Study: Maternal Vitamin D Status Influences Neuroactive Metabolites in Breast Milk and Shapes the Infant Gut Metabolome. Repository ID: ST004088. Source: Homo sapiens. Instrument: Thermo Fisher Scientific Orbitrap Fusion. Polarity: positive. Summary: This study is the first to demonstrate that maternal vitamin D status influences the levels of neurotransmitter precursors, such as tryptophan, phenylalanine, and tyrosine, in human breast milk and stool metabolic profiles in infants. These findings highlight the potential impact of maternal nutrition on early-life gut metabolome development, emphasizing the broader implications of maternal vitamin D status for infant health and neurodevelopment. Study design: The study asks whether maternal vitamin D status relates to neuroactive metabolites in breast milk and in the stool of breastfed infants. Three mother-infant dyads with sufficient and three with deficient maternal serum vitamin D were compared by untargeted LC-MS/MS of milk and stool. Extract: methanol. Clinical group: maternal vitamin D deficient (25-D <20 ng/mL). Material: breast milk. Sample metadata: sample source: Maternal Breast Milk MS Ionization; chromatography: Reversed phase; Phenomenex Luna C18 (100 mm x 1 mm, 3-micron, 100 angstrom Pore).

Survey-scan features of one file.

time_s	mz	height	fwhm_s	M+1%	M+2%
8	129.055	1.8e5	4	-	-
14	129.055	1.7e5	6	-	-
19	129.055	1.7e5	4	-	-
32	129.055	1.7e5	6	-	-
35	129.055	1.7e5	4	-	-
43	129.055	1.7e5	7	-	-
49	129.055	1.7e5	7	-	-
53	129.055	1.7e5	4	-	-
61	115.964	1.5e5	8	-	-
61	139.988	1.3e5	8	-	-
62	184.986	2.4e5	9	6	42
62	116.972	1.2e5	9	-	-
62	129.055	1.7e5	5	-	-
68	129.055	1.7e5	5	-	-
70	129.055	1.6e5	2	-	-
72	129.055	1.7e5	8	-	-
77	128.019	1.5e6	4	3	14
77	125.986	1.2e6	4	3	-
77	151.035	8.4e5	9	5	14
77	110.009	5.7e5	9	3	12
77	123.040	3.5e5	10	4	16
77	100.024	3.4e5	11	2	18
77	102.970	3.1e5	10	-	-
77	156.014	1.5e5	10	13	-
77	152.036	1.1e5	10	9	-
77	148.976	1.1e5	10	-	-
78	167.013	2.5e5	10	6	-
78	105.003	2.4e5	11	12	15
78	132.998	1.7e5	10	12	14
78	129.020	1.7e5	10	8	-
78	120.981	1.1e5	11	-	-
78	171.992	1.1e5	10	-	-
78	128.019	1.4e6	7	3	15
78	143.997	4.6e5	11	4	-
80	129.055	1.5e5	2	-	-
84	409.271	1.6e6	11	-	-
84	393.297	4.1e5	13	25	4
84	175.119	1.1e5	15	-	-
85	156.077	1.0e5	16	-	-
85	410.274	3.4e5	12	-	-
